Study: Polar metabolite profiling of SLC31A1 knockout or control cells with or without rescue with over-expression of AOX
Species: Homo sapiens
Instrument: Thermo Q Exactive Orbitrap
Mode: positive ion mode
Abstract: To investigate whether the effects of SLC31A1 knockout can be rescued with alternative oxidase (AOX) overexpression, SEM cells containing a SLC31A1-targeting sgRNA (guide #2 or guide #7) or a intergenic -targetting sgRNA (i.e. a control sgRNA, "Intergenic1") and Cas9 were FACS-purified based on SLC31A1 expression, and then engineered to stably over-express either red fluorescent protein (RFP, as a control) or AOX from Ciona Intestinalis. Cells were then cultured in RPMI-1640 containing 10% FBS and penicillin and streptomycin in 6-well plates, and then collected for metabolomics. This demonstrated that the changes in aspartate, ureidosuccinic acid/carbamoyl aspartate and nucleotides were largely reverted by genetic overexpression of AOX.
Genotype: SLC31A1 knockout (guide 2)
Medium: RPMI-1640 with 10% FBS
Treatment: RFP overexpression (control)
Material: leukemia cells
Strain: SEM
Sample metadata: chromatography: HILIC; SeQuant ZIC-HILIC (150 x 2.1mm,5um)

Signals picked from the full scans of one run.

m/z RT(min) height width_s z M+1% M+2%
808.579 1.61 1.3e7 13 1 47 -
782.562 1.61 8.9e6 15 1 47 -
784.577 1.61 7.2e6 16 1 48 -
834.596 1.61 4.5e6 15 1 48 -
836.605 1.61 3.6e6 18 1 52 -
832.581 1.61 3.4e6 13 1 51 -
434.311 1.61 3.1e6 12 1 24 -
794.598 1.61 3.1e6 16 1 50 -
768.582 1.61 2.9e6 16 1 53 -
163.075 1.61 2.7e6 16 1 11 -
752.550 1.61 2.2e6 31 1 48 15
744.550 1.61 1.8e6 22 1 46 -
756.545 1.61 1.4e6 13 1 48 -
780.546 1.61 1.3e6 12 1 50 -
766.566 1.61 1.2e6 16 1 56 -
792.583 1.61 1.2e6 13 1 49 -
399.249 1.61 1.1e6 13 1 22 -
343.152 1.61 1.0e6 12 1 26 -
718.533 1.61 9.5e5 22 1 44 -
796.577 1.61 8.0e5 21 1 51 -
312.325 1.61 7.9e5 10 1 21 -
794.561 1.61 7.7e5 16 1 40 -
84.284 1.61 7.4e5 16 - - -
820.616 1.61 7.2e5 18 1 51 -
89.842 1.61 6.4e5 13 - - -
90.066 1.61 6.4e5 16 - - -
860.607 1.61 6.1e5 16 1 64 -
822.631 1.61 4.9e5 21 1 55 -
754.529 1.61 4.8e5 16 1 42 -
717.556 1.61 4.8e5 16 - - -
86.951 1.61 4.4e5 13 - - -
742.533 1.61 4.0e5 16 1 41 -
760.576 1.63 3.9e7 22 1 45 14
786.593 1.63 2.7e7 21 1 49 -
732.549 1.63 2.0e7 18 1 47 20
393.285 1.63 1.5e7 12 1 24 3
149.060 1.63 1.1e7 13 1 12 -
376.258 1.63 8.0e6 10 1 21 3
315.122 1.63 4.1e6 13 1 20 -
332.148 1.63 3.7e6 16 1 22 3
746.565 1.63 2.9e6 28 1 48 13
796.614 1.63 2.6e6 25 1 54 -
730.534 1.63 2.4e6 15 1 42 -
772.577 1.63 2.0e6 16 1 47 -
84.508 1.63 1.9e6 18 - - -
352.159 1.63 1.5e6 10 1 17 -
87.399 1.63 1.4e6 16 - - -
704.518 1.63 1.3e6 13 1 39 -
81.394 1.63 1.0e6 16 - - -
84.620 1.63 8.7e5 22 - - -
118.065 1.63 6.8e5 12 - - -
87.510 1.63 6.6e5 19 - - -
360.179 1.63 5.9e5 16 1 17 -
798.592 1.63 5.6e5 16 1 47 -
776.576 1.63 4.7e5 12 1 50 90
81.505 1.63 4.5e5 13 - - -
105.033 1.63 4.4e5 19 - - -
275.112 1.63 4.0e5 10 - - -
706.532 1.66 3.9e6 19 1 43 10
746.602 1.66 2.7e6 31 1 50 -
718.569 1.66 2.6e6 19 1 44 -
311.185 1.66 1.6e6 15 1 21 -
744.586 1.66 1.5e6 21 1 49 -
774.592 1.66 1.4e6 28 1 52 -
184.073 1.66 9.1e5 21 - - -
171.138 1.66 5.3e5 22 - - -
84.507 1.66 5.2e5 21 - - -
692.552 1.66 5.1e5 21 1 46 -
78.174 1.66 3.8e5 7 - - -
701.551 1.68 1.1e6 16 1 37 -
530.288 1.68 9.6e5 12 1 30 -
772.613 1.68 8.5e5 30 1 50 -
716.553 1.68 8.0e5 19 - - -
862.619 1.68 7.6e5 21 1 57 -
800.609 1.68 5.3e5 30 1 59 -
675.536 1.68 4.6e5 18 - - -
771.600 1.68 4.4e5 24 - - -
690.536 1.68 3.7e5 18 1 43 -
788.608 1.71 1.3e7 48 1 44 13
703.569 1.71 9.8e6 21 1 43 11
87.623 1.71 4.9e5 15 - - -
309.226 1.73 5.1e5 16 - - -
524.371 1.78 1.4e6 12 1 38 6
720.583 1.78 6.1e5 46 - - -
748.607 1.78 3.8e5 60 - - -
251.185 1.81 7.3e5 27 - - -
815.630 1.81 6.7e5 49 - - -
522.355 1.83 4.6e5 13 1 31 -
496.339 1.85 5.6e5 16 1 33 -
83.060 1.93 1.1e6 180 - - -
264.078 1.95 7.7e5 24 1 17 36
335.105 2.00 2.3e6 25 1 15 -
160.043 2.00 1.8e6 27 - - -
176.071 2.00 9.9e5 25 1 10 -
226.180 2.10 2.1e6 24 1 14 -
459.067 2.10 1.8e6 13 1 23 9
244.190 2.10 1.3e6 22 1 13 -
212.165 2.18 4.0e5 12 - - -
344.226 2.18 3.8e5 19 - - -
184.060 2.25 6.7e5 10 1 11 -
445.051 2.25 4.3e5 9 - - -
222.032 2.25 4.0e5 10 - - -
238.082 2.28 8.1e5 12 1 10 -
84.508 2.28 6.0e5 17 - - -
774.629 2.28 5.5e5 67 1 55 -
813.678 2.28 5.5e5 59 1 48 21
239.066 2.30 2.4e6 9 - - -
192.159 2.30 2.1e6 12 1 8 -
239.149 2.30 1.4e6 9 1 9 -
256.175 2.30 3.9e5 9 - - -
167.081 2.38 3.2e6 5 - - -
195.123 2.38 2.9e6 38 1 10 -
114.091 2.40 4.1e5 41 - - -
121.076 2.43 9.0e5 12 - - -
167.081 2.45 6.8e6 24 1 9 1
149.071 2.45 7.3e5 59 - - -
138.091 2.53 6.4e5 35 1 9 -
151.096 2.61 1.2e6 33 1 7 -
168.123 2.61 3.9e5 33 - - -
366.074 2.63 5.1e5 39 1 18 -
144.982 2.71 7.1e5 39 - - -
417.020 2.76 7.7e5 24 1 20 8
166.097 2.78 1.6e6 21 - - -
155.082 2.81 9.0e5 17 1 8 -
256.093 2.83 4.5e5 30 1 10 -
167.082 2.91 5.3e6 27 - - -
123.055 2.91 9.3e5 12 1 8 -
104.071 2.91 3.8e5 65 - - -
171.113 2.93 7.7e5 164 1 9 -
304.299 2.93 3.9e5 44 - - -
482.905 3.01 4.2e5 27 1 17 19
246.170 3.03 4.2e5 18 1 12 -
166.098 3.06 1.6e6 7 1 9 -
466.906 3.11 1.8e6 19 1 16 20
878.871 3.13 1.4e6 15 1 34 34
137.071 3.13 6.4e5 13 - - -
139.087 3.16 5.3e5 13 1 9 -
450.932 3.18 4.7e6 19 1 16 11
873.915 3.18 1.8e6 18 1 38 36
185.092 3.21 1.8e7 19 1 8 1
289.091 3.21 3.5e6 15 1 12 2
127.039 3.21 3.0e6 15 1 6 -
101.071 3.21 8.2e5 15 - - -
201.087 3.23 4.3e5 16 1 8 -
170.081 3.28 1.6e6 16 1 8 -
477.949 3.28 1.4e6 45 - - -
448.975 3.38 5.4e5 64 - - -
113.071 3.38 3.9e5 16 - - -
232.154 3.43 1.3e6 21 1 13 -
410.939 3.45 5.0e5 61 - - -
445.977 3.53 2.8e7 64 1 18 12
186.076 3.55 4.7e5 42 - - -
167.081 3.60 1.2e6 39 - - -
213.087 3.60 4.3e5 80 - - -
172.060 3.65 5.3e5 27 1 8 -
180.087 3.70 3.0e6 43 1 7 -
258.080 3.70 9.5e5 65 - - -
74.060 3.80 4.7e5 16 - - -
257.077 3.87 8.6e6 67 - - -
343.112 3.87 8.9e5 46 1 15 3
143.081 4.02 1.4e6 19 1 6 -
136.062 4.05 1.4e6 10 1 5 -
289.055 4.17 4.6e6 22 1 13 2
114.066 4.17 7.8e5 7 - - -
89.997 4.20 5.5e5 12 - - -
117.085 4.22 5.6e5 18 - - -
89.997 4.34 4.3e5 9 - - -
114.066 4.37 4.7e5 12 - - -
120.065 4.39 4.6e5 16 - - -
148.060 4.54 9.1e5 33 1 7 -
83.060 4.62 9.2e5 9 - - -
89.996 4.64 5.5e5 6 - - -
166.086 4.69 5.1e6 22 1 9 -
176.113 4.72 8.7e6 24 - - -
129.105 4.72 4.7e6 19 - - -
120.081 4.72 1.9e6 22 1 8 -
175.110 4.72 6.4e5 22 - - -
88.076 4.74 4.9e5 10 - - -
202.071 4.77 8.4e5 22 1 10 -
809.973 4.79 1.2e7 71 - - -
812.973 4.79 8.3e5 71 1 33 -
89.997 4.79 6.0e5 30 - - -
378.967 4.79 5.7e5 74 - - -
130.159 4.86 4.0e5 22 1 9 -
810.975 4.89 4.5e6 71 1 66 -
414.004 4.91 4.4e7 71 1 18 -
417.003 4.91 5.6e5 68 - - -
220.118 4.96 2.7e6 80 1 10 -
173.092 4.96 1.2e6 34 1 8 -
89.997 4.96 4.5e5 9 - - -
415.999 4.99 3.7e6 71 - - -
86.096 5.09 7.8e5 6 - - -
139.119 5.19 7.3e6 7 - - -
353.115 5.19 7.0e5 18 1 17 6
129.105 5.21 2.0e6 19 - - -
415.097 5.21 8.7e5 15 1 16 3
120.081 5.21 8.1e5 21 - - -
86.096 5.23 2.7e6 9 - - -
301.048 5.23 1.6e6 21 1 10 4
192.087 5.26 1.7e6 34 1 7 -
